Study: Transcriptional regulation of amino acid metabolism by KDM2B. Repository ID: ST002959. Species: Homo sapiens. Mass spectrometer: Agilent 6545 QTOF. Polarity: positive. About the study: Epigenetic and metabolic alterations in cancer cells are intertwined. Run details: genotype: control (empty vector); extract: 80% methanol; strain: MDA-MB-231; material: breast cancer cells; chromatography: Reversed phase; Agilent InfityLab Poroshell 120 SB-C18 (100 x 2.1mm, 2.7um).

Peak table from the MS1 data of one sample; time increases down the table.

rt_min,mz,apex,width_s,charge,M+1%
1.38,671.9243,1.6e5,8,-,-
1.38,287.0452,1.6e5,3,-,-
1.39,238.0370,9.6e5,4,-,-
1.39,231.0972,9.0e5,3,-,-
1.39,569.9774,8.4e5,3,-,-
1.39,899.0274,8.0e5,3,1,27
1.39,368.0222,7.4e5,3,-,-
1.39,249.1076,7.1e5,5,-,-
1.39,547.9947,7.0e5,3,-,-
1.39,591.9598,6.5e5,3,-,-
1.39,344.0664,5.2e5,3,-,-
1.39,357.3536,5.2e5,109,-,-
1.39,205.1180,5.1e5,3,-,-
1.39,244.1287,4.9e5,3,-,-
1.39,314.0833,4.6e5,3,-,-
1.39,216.6314,4.6e5,3,-,-
1.39,625.1149,4.4e5,6,-,-
1.39,343.2328,4.2e5,4,1,15
1.39,264.1371,4.1e5,4,-,-
1.39,921.0105,3.8e5,3,-,-
1.39,154.0972,3.2e5,4,-,-
1.39,357.2492,3.0e5,4,-,-
1.39,978.9953,2.6e5,3,-,-
1.39,461.0085,2.4e5,3,-,-
1.39,649.9418,2.0e5,8,-,-
1.39,362.0137,1.9e5,3,-,-
1.39,286.1043,1.8e5,3,-,-
1.39,292.1018,1.7e5,4,-,-
1.39,511.9837,1.6e5,3,-,-
1.39,795.0511,1.6e5,3,-,-
1.39,474.0055,1.6e5,3,-,-
1.41,877.0487,1.4e6,3,1,32
1.41,114.0913,1.3e6,3,-,-
1.41,276.1186,1.2e6,5,-,-
1.41,577.9652,1.2e6,3,1,16
1.41,222.9973,1.1e6,3,-,-
1.41,215.0457,1.1e6,3,-,-
1.41,176.0915,1.1e6,3,-,-
1.41,216.0294,8.5e5,5,-,-
1.41,582.0591,8.2e5,4,1,20
1.41,210.0426,6.7e5,3,-,-
1.41,381.1495,5.9e5,3,-,-
1.41,333.1759,5.2e5,3,-,-
1.41,290.1339,5.0e5,3,-,-
1.41,422.0355,4.6e5,13,-,-
1.41,299.0844,4.5e5,7,-,-
1.41,957.0125,4.4e5,3,1,25
1.41,382.1339,4.0e5,3,-,-
1.41,345.0507,3.9e5,3,-,-
1.41,751.0890,3.8e5,3,-,-
1.41,549.9694,3.8e5,3,-,-
1.41,254.1326,3.7e5,4,-,-
1.41,306.1286,3.6e5,3,-,-
1.41,363.1870,3.6e5,3,-,-
1.41,935.0307,3.5e5,3,-,-
1.41,233.1491,3.5e5,3,-,-
1.41,773.0695,3.2e5,3,-,-
1.41,164.0914,3.1e5,20,-,-
1.41,308.0902,3.1e5,3,-,-
1.41,674.5245,3.0e5,3,-,-
1.41,703.5144,2.7e5,3,-,-
1.41,473.1180,2.5e5,3,-,-
1.41,714.5050,2.4e5,3,2,56
1.41,594.9932,2.2e5,3,-,-
1.41,244.9793,2.2e5,3,-,-
1.41,599.9486,2.0e5,3,-,-
1.41,274.1868,1.8e5,3,-,-
1.41,532.1859,1.8e5,3,-,-
1.41,526.0135,1.6e5,5,-,-
1.41,440.0965,1.6e5,3,-,-
1.41,545.9588,1.5e5,6,-,-
1.42,161.1282,1.3e6,3,-,-
1.42,134.0809,9.8e5,3,-,-
1.42,228.0971,9.5e5,4,-,-
1.42,526.9531,7.2e5,5,1,27
1.42,507.2591,4.8e5,4,-,-
1.42,893.0444,4.0e5,3,-,-
1.42,260.1122,3.7e5,3,-,-
1.42,200.1752,3.6e5,8,-,-
1.42,268.6098,3.5e5,4,-,-
1.42,217.1176,3.4e5,3,-,-
1.42,871.0570,3.0e5,3,-,-
1.42,235.0917,2.9e5,3,-,-
1.42,257.0734,2.8e5,5,-,-
1.42,915.0208,1.7e5,3,-,-
1.42,483.9903,1.6e5,15,-,-
1.43,487.9941,1.3e6,5,-,-
1.43,199.0319,9.8e5,4,-,-
1.43,744.0809,9.2e5,4,1,22
1.43,177.0501,7.9e5,3,-,-
1.43,348.1397,5.8e5,4,-,-
1.43,606.0225,5.5e5,2,-,-
1.43,628.0044,5.3e5,2,-,-
1.43,372.5450,5.1e5,4,-,-
1.43,242.1127,4.7e5,3,-,-
1.43,319.0177,4.3e5,3,-,-
1.43,766.0641,3.3e5,4,-,-
1.43,774.0533,3.0e5,3,-,-
1.43,752.0705,2.4e5,3,-,-
1.43,796.0347,2.3e5,3,-,-
1.43,293.1701,2.3e5,3,-,-
1.43,665.9803,2.3e5,3,-,-
1.43,236.1492,2.0e5,3,-,-
1.43,383.5352,1.9e5,4,-,-
1.43,361.1706,1.8e5,3,-,-
1.43,304.1497,1.8e5,3,-,-
1.43,565.9656,1.6e5,3,-,-
1.44,280.1384,1.3e6,4,1,13
1.44,152.0548,9.5e5,3,-,-
1.44,172.9845,7.1e5,4,-,-
1.44,194.9660,7.0e5,4,-,-
1.44,250.0849,3.5e5,4,-,-
1.44,197.0527,2.7e5,3,-,-
1.45,334.9952,1.3e6,3,1,12
1.45,342.0686,8.4e5,4,1,9
1.45,298.9509,7.9e5,5,-,-
1.45,356.9775,6.6e5,3,-,-
1.45,276.9692,5.0e5,4,-,-
1.45,313.0131,4.1e5,3,-,-
1.45,503.0272,3.8e5,3,-,-
1.45,97.0286,3.7e5,7,-,-
1.45,481.0466,3.5e5,3,-,-
1.45,236.9502,3.4e5,5,-,-
1.45,525.0089,2.9e5,3,-,-
1.45,234.9530,2.9e5,4,-,-
1.45,362.9986,2.1e5,3,-,-
1.45,378.9588,2.1e5,3,-,-
1.45,268.9612,1.8e5,5,-,-
1.45,546.9908,1.7e5,3,-,-
1.45,454.9541,1.7e5,3,-,-
1.45,218.9805,1.6e5,3,-,-
1.45,694.9356,1.6e5,4,-,-
1.46,487.1155,1.4e6,6,1,18
1.46,258.9326,6.2e5,5,-,-
1.46,203.2227,3.4e5,6,-,-
1.46,214.0888,3.3e5,8,-,-
1.46,320.9326,3.1e5,5,-,-
1.46,222.9137,2.2e5,5,-,-
1.46,260.9299,1.8e5,5,-,-
1.46,467.1364,1.6e5,5,-,-
1.46,592.9408,1.5e5,13,-,-
1.47,123.0553,1.4e6,6,-,-
1.47,112.0506,7.8e5,4,-,-
1.47,198.0969,5.5e5,10,-,-
1.47,114.0662,4.1e5,13,-,-
1.47,186.0157,3.7e5,3,-,-
1.47,288.1952,2.5e5,25,-,-
1.47,252.1008,1.9e5,3,-,-
1.47,235.1688,1.6e5,6,-,-
1.47,316.8909,1.6e5,5,-,-
1.47,224.1276,1.5e5,6,-,-
1.48,484.2754,1.1e6,6,1,25
1.48,606.9185,8.0e5,15,1,16
1.48,207.0429,6.6e5,3,-,-
1.48,156.1016,5.6e5,3,-,-
1.48,193.1181,5.3e5,3,-,-
1.48,195.9767,2.7e5,7,-,-
1.48,249.9824,2.5e5,3,-,-
1.48,206.8933,2.0e5,4,-,-
1.48,290.0002,1.9e5,3,-,-
1.48,311.9820,1.7e5,3,-,-
1.48,89.0794,1.7e5,21,-,-
1.48,269.0792,1.5e5,4,-,-
1.50,226.9506,3.4e5,6,-,-
1.50,208.0269,1.5e5,9,-,-
1.51,217.0676,5.4e5,4,-,-
1.51,214.0138,4.9e5,3,-,-
1.51,227.0632,4.4e5,4,-,-
1.51,212.1121,2.8e5,3,-,-
1.51,259.0886,2.5e5,3,2,28
1.52,331.2694,2.3e5,12,-,-
1.52,304.1607,1.9e5,4,-,-
1.53,468.0289,9.9e5,4,-,-
1.53,739.0962,8.1e5,3,1,20
1.53,150.9685,8.0e5,23,-,-
1.53,386.0252,7.7e5,3,-,-
1.53,196.0731,7.6e5,3,-,-
1.53,530.1517,7.2e5,3,1,20
1.53,490.0112,7.1e5,3,-,-
1.53,330.1301,5.2e5,3,-,-
1.53,216.0084,4.6e5,4,-,-
1.53,251.0686,4.6e5,6,-,-
1.53,460.0202,3.8e5,3,-,-
1.53,197.0527,3.8e5,3,-,-
1.53,408.0075,3.7e5,3,-,-
1.53,511.9926,3.5e5,4,-,-
1.53,761.0767,2.7e5,3,-,-
1.53,260.1959,2.6e5,6,-,-
1.53,391.1926,2.5e5,3,-,-
1.53,855.0662,2.5e5,3,1,27
1.53,237.9902,2.5e5,5,-,-
1.53,377.2019,2.3e5,3,-,-
1.53,451.9890,2.0e5,3,-,-
1.53,877.0462,1.9e5,5,-,-
1.53,446.9866,1.9e5,4,-,-
1.53,447.9935,1.9e5,4,-,-
1.53,775.0972,1.8e5,3,-,-
1.53,615.9710,1.7e5,12,-,-
1.53,1042.1931,1.7e5,3,-,-
1.53,380.0951,1.7e5,3,-,-
1.53,437.9662,1.6e5,4,-,-
1.54,322.1055,8.4e5,4,1,12
1.54,179.0632,4.6e5,5,-,-
1.54,590.0894,4.2e5,5,1,36
1.54,246.1440,3.0e5,3,-,-
1.54,273.0506,2.9e5,4,-,-
1.54,141.9583,2.3e5,13,-,-
1.54,344.0879,2.3e5,4,-,-
1.54,327.0075,1.7e5,9,-,-
1.54,245.0759,1.6e5,3,-,-
1.54,538.0554,1.5e5,3,-,-
1.55,233.1126,7.0e5,5,-,-
1.55,226.1042,5.6e5,3,-,-
1.55,212.0580,3.8e5,3,-,-
1.55,230.1129,3.1e5,5,1,24
1.55,173.0917,2.8e5,4,-,-
1.55,136.9529,2.5e5,20,-,-
1.55,612.0709,2.4e5,5,-,-
1.55,111.0441,2.0e5,20,-,-
1.55,234.0400,1.6e5,3,-,-
1.57,190.9920,1.3e6,4,-,-
1.57,203.1384,9.7e5,4,-,-
1.57,158.9636,4.9e5,8,-,-
1.57,169.0105,4.3e5,3,-,-
1.57,412.0411,3.2e5,4,-,-
1.57,625.0817,2.7e5,3,-,-
1.57,235.6336,2.0e5,6,-,-
1.57,187.0208,1.9e5,5,-,-
1.57,252.0950,1.9e5,4,-,-
1.57,282.0081,1.9e5,3,-,-
1.57,212.9739,1.8e5,5,-,-
1.57,200.0316,1.7e5,4,-,-
1.57,298.0243,1.6e5,3,-,-
1.57,134.0808,1.6e5,6,-,-
1.57,369.1317,1.5e5,3,-,-
1.57,434.0226,1.5e5,4,-,-
1.58,374.0416,1.1e6,6,1,10
1.58,360.0826,8.8e5,3,-,-
1.58,144.0652,6.6e5,6,-,-
1.58,149.9606,3.9e5,7,-,-
1.58,279.1539,3.5e5,4,-,-
1.58,257.1465,3.2e5,3,-,-
1.58,163.0596,2.9e5,14,-,-
1.58,220.0083,2.7e5,3,-,-
1.58,175.9848,2.0e5,6,-,-
1.58,396.0236,1.6e5,3,-,-
1.58,382.0644,1.5e5,3,-,-
1.59,301.0517,2.0e5,4,-,-
1.59,218.0104,1.9e5,3,-,-
1.59,263.0870,1.8e5,5,-,-
1.60,386.0469,1.3e6,3,-,-
1.60,219.1333,8.8e5,5,-,-
1.60,132.9581,6.9e5,17,-,-
1.60,306.1657,6.8e5,3,1,15
1.60,227.0423,3.7e5,3,-,-
1.60,176.0912,2.4e5,3,-,-
1.60,109.1013,1.6e5,25,-,-
1.61,178.0859,5.4e5,5,-,-
1.61,691.0734,2.7e5,3,-,-
1.61,380.1112,2.6e5,3,-,-
1.61,300.1196,2.2e5,3,-,-
1.61,151.0750,1.7e5,23,-,-
1.62,352.0540,1.4e6,3,-,-
1.62,112.0506,1.3e6,3,-,-
1.62,139.0499,7.7e5,3,-,-
1.62,150.0544,6.0e5,3,-,-
1.62,228.0972,6.0e5,3,-,-
1.62,359.5203,5.1e5,3,-,-
1.62,158.1172,4.9e5,3,-,-
1.62,87.0808,2.1e5,31,-,-
1.62,115.0391,2.0e5,7,-,-
1.63,346.0454,1.3e6,8,-,-
1.63,993.1808,9.7e5,3,1,42
1.63,671.1482,9.3e5,3,-,-
1.63,143.0337,3.6e5,21,-,-
1.63,444.4585,2.0e5,10,-,-
1.64,946.7283,7.4e5,3,1,43
1.64,1100.2683,7.2e5,3,1,70
1.64,322.0698,3.7e5,5,-,-
1.64,429.1544,3.5e5,2,-,-
1.64,361.0012,3.2e5,8,-,-
1.64,372.3731,2.4e5,338,-,-
1.64,129.0545,1.6e5,13,-,-
1.66,142.0317,5.6e5,4,-,-
1.66,274.1035,4.1e5,5,-,-
1.66,134.9961,3.7e5,14,-,-
1.66,131.0893,3.1e5,3,-,-
1.66,933.2494,2.6e5,5,-,-
1.66,922.7577,2.6e5,4,-,-
1.66,631.1692,2.6e5,4,-,-
1.66,356.0743,2.2e5,8,-,-
1.66,408.0152,2.1e5,8,-,-
1.66,244.1284,1.6e5,9,-,-
1.67,162.0217,1.0e6,5,-,-
1.67,647.1651,9.5e5,4,1,24
1.67,1075.7968,8.7e5,4,2,137
1.67,245.0586,5.9e5,5,-,-
1.67,354.0949,5.6e5,9,-,-
1.67,944.2370,5.5e5,5,1,37
1.67,321.0856,4.5e5,5,-,-
1.67,307.1007,3.7e5,5,-,-
1.67,173.0905,3.6e5,4,-,-
1.67,1086.7884,3.3e5,3,2,138
1.67,867.9978,2.5e5,5,-,-
1.67,304.1133,2.4e5,5,-,-
1.67,129.0657,2.1e5,8,-,-
1.67,816.0877,1.6e5,6,-,-
1.67,105.6479,1.6e5,3,-,-
1.68,645.1481,6.3e5,5,1,37
1.68,668.0864,4.5e5,5,-,-
1.68,362.0103,4.3e5,7,-,-
1.68,396.4081,2.6e5,10,-,-
1.68,397.1643,2.5e5,5,-,-
1.68,199.1798,2.5e5,72,-,-
1.68,269.2833,2.0e5,146,-,-
1.68,140.0372,1.6e5,4,-,-
1.69,669.0921,5.6e5,5,1,32
1.69,113.0209,4.7e5,5,-,-
1.69,205.0640,4.7e5,4,-,-
1.69,247.1397,4.7e5,4,-,-
1.69,653.1268,2.6e5,7,-,-
1.69,933.7491,2.4e5,5,-,-
1.69,95.0858,2.3e5,57,-,-
1.70,251.0687,1.3e6,5,-,-
1.70,198.0369,1.2e6,5,-,-
1.70,134.0444,1.2e6,3,-,-
1.70,158.0443,8.8e5,5,-,-
1.70,190.1071,6.2e5,6,-,-
1.70,815.0836,3.9e5,7,-,-
1.70,91.0393,2.9e5,12,-,-
1.70,189.9555,1.9e5,5,-,-
1.70,221.1122,1.8e5,3,-,-
1.70,451.0340,1.6e5,4,-,-
1.71,221.9815,9.8e5,6,-,-
1.71,190.9632,7.9e5,7,-,-
1.71,412.1374,6.8e5,5,-,-
1.71,207.9659,4.4e5,6,-,-
1.71,473.1355,3.8e5,3,-,-
1.71,379.1275,3.4e5,4,-,-
1.71,191.1456,3.0e5,48,-,-
1.71,233.9814,3.0e5,5,-,-
1.72,101.0034,7.1e5,5,-,-
1.72,135.0025,6.1e5,5,-,-
1.72,80.0250,4.6e5,6,-,-
1.72,157.0347,3.1e5,3,-,-
1.72,132.1017,2.6e5,12,-,-
1.72,325.1061,2.3e5,2,-,-
1.72,292.0751,2.1e5,6,-,-
1.72,526.1801,1.9e5,5,-,-
1.72,222.9895,1.6e5,4,-,-
1.74,131.0336,4.1e5,4,-,-
1.74,231.0968,3.1e5,6,-,-
1.74,302.1208,2.8e5,5,-,-
1.74,282.1188,2.6e5,3,-,-
1.74,384.1423,1.8e5,4,-,-
1.74,203.2225,1.6e5,10,-,-
1.75,241.0789,1.4e6,4,1,12
1.75,368.1479,8.6e5,3,1,16
1.75,365.1118,7.7e5,4,-,-
1.75,171.0257,6.4e5,3,-,-
1.75,169.0350,5.2e5,4,-,-
1.75,257.0530,2.1e5,4,-,-
1.75,317.2539,1.6e5,3,-,-
1.75,229.1539,1.6e5,11,-,-
1.76,98.9844,1.2e6,16,-,-
1.77,444.0309,4.8e5,20,-,-
1.77,206.1017,4.5e5,6,-,-
1.77,264.1546,4.0e5,5,-,-
1.77,529.9837,3.3e5,13,-,-
1.77,420.0553,2.1e5,8,-,-
1.77,375.1977,1.7e5,6,-,-
1.77,338.0640,1.7e5,6,-,-
1.78,348.1396,6.3e5,5,-,-
1.78,320.1446,2.9e5,4,-,-
1.78,225.6220,2.7e5,3,-,-
1.78,174.1274,2.5e5,36,-,-
1.78,382.1271,2.5e5,4,1,16
1.78,196.1805,2.0e5,6,-,-
1.78,450.2366,1.8e5,3,-,-
1.79,247.1282,7.9e5,4,-,-
1.79,236.9972,6.4e5,6,-,-
1.79,322.1054,6.2e5,6,1,14
1.79,189.1226,5.3e5,5,-,-
1.79,250.0369,4.7e5,9,-,-
1.79,422.0346,2.2e5,13,-,-
1.81,129.0180,1.3e6,6,-,-
1.81,405.2079,1.1e6,4,1,14
1.81,147.0284,7.8e5,4,-,-
1.81,139.0023,7.6e5,6,-,-
1.81,160.1439,4.6e5,5,-,-
1.81,349.1229,4.0e5,5,-,-
1.81,224.6143,3.8e5,3,-,-
1.81,157.0128,3.7e5,5,-,-
1.81,366.0959,3.4e5,5,1,13
1.81,407.0419,3.4e5,4,1,15
1.81,531.1365,3.4e5,5,1,22
1.81,111.0076,2.8e5,5,-,-
1.81,292.9586,2.6e5,6,-,-
1.81,230.9897,2.6e5,6,-,-
1.81,276.9856,1.6e5,6,-,-
